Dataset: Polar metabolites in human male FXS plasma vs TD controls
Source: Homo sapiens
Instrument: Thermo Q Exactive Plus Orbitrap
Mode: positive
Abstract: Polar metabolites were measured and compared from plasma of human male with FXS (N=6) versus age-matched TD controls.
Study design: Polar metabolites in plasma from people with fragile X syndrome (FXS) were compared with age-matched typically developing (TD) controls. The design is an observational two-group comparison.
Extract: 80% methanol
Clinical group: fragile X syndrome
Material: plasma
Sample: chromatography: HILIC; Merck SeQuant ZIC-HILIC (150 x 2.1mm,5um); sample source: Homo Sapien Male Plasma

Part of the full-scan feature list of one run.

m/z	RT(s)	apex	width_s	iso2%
116.072	472	1.1e5	11	-
155.045	472	1.1e5	13	-
185.165	472	9.8e4	40	-
167.118	472	9.5e4	24	-
300.119	472	9.4e4	6	-
121.076	472	8.7e4	36	-
163.112	472	7.5e4	14	-
297.006	473	3.6e5	17	-
82.053	473	2.8e5	21	-
156.068	473	2.7e5	13	-
180.087	473	1.9e5	48	-
161.128	473	1.1e5	48	-
189.160	473	1.1e5	21	-
118.065	473	9.9e4	7	-
127.039	473	7.3e4	33	-
257.061	475	3.3e5	18	-
358.218	475	3.1e5	30	-
183.080	475	2.4e5	13	-
170.081	475	9.8e4	37	-
149.128	476	1.7e5	47	-
247.106	476	1.6e5	37	-
172.045	476	1.5e5	7	-
307.026	476	1.3e5	20	-
221.111	476	1.1e5	10	-
203.139	476	9.1e4	16	-
238.176	476	7.7e4	16	-
255.155	478	2.5e5	37	-
131.082	478	1.3e5	7	-
339.373	478	1.2e5	33	-
144.138	478	1.0e5	61	-
210.054	478	9.7e4	7	-
253.079	478	8.8e4	7	-
152.022	479	3.9e5	11	-
965.379	479	3.3e5	17	-
263.146	479	3.3e5	9	-
296.066	479	3.0e5	16	-
231.098	479	2.8e5	13	-
249.155	479	1.9e5	13	-
194.077	479	1.7e5	9	-
218.092	479	1.4e5	13	-
385.003	479	1.4e5	26	-
122.071	479	1.3e5	33	-
301.001	479	1.1e5	18	-
244.079	479	1.0e5	9	-
116.107	480	3.6e5	31	-
151.039	480	2.3e5	9	-
190.097	480	2.2e5	30	-
223.165	480	2.2e5	51	-
222.181	480	1.7e5	31	-
115.050	480	1.6e5	14	-
290.075	480	1.4e5	14	-
261.121	480	1.4e5	9	-
264.119	480	1.3e5	11	-
129.139	480	1.2e5	26	-
182.165	480	1.0e5	67	-
143.019	480	9.4e4	14	-
115.063	480	7.8e4	9	-
281.029	482	4.6e5	11	-
165.051	482	4.3e5	24	-
130.063	482	3.9e5	11	-
200.044	482	3.2e5	10	-
220.557	482	3.1e5	14	-
264.191	482	3.0e5	40	-
391.101	482	2.9e5	14	-
140.002	482	2.6e5	27	-
181.028	482	2.4e5	24	-
107.061	482	2.4e5	37	-
986.386	482	2.0e5	18	-
184.045	482	1.9e5	18	-
124.024	482	1.6e5	21	-
198.097	482	1.6e5	23	-
136.087	482	1.5e5	30	-
125.038	482	1.4e5	48	-
99.056	482	1.2e5	9	-
281.190	482	1.1e5	20	-
175.049	482	1.1e5	7	-
94.064	482	1.1e5	27	-
252.077	483	3.7e5	10	-
965.489	483	3.2e5	20	-
966.047	483	1.7e5	13	-
186.106	483	1.5e5	10	-
209.149	483	1.1e5	37	-
292.186	483	8.6e4	23	-
965.602	485	4.2e5	17	-
130.043	485	2.9e5	11	-
985.831	485	1.1e5	13	-
965.713	486	4.8e5	7	-
340.153	486	3.9e5	14	-
130.044	486	3.8e5	10	-
986.166	486	3.7e5	6	-
965.935	486	3.0e5	9	-
201.123	486	2.5e5	60	-
267.155	486	2.3e5	13	-
184.108	486	2.2e5	20	-
203.102	486	2.0e5	18	-
365.086	486	1.8e5	14	-
91.055	486	1.5e5	20	-
252.191	486	1.4e5	36	-
146.129	486	1.2e5	46	-
335.094	486	1.2e5	27	-
